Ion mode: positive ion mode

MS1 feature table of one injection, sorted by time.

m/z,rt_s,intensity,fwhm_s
141.964,334,3.8e1,12
890.320,334,2.7e1,10
890.096,334,2.0e1,10
114.974,334,1.2e1,5
186.960,335,3.6e1,19
635.306,335,1.1e1,4
271.196,335,2.7e1,4
111.986,335,2.1e1,10
169.981,336,1.0e1,4
209.082,337,1.1e1,4
747.238,337,8.4e0,6
128.956,337,4.5e1,9
468.241,337,4.1e1,4
110.022,337,1.7e1,7
171.999,337,1.5e1,9
145.937,337,1.3e1,4
207.072,338,8.3e0,8
1187.438,338,8.1e0,9
563.289,338,2.3e1,4
100.510,338,1.2e1,13
112.959,338,8.1e0,6
1186.785,338,7.1e0,5
799.178,339,1.0e1,6
130.970,339,4.6e1,29
113.966,340,4.8e1,11
158.004,340,1.4e1,6
859.216,341,1.8e1,5
113.970,341,5.1e1,4
741.208,341,4.2e1,3
493.147,342,5.1e1,6
890.587,342,2.1e1,6
130.014,342,7.1e0,2
773.269,342,3.6e1,3
111.981,342,1.2e1,6
565.158,342,6.1e0,5
580.144,343,3.0e1,3
113.966,343,4.7e1,6
154.990,344,1.5e1,8
269.180,345,7.1e0,3
413.046,346,4.4e1,3
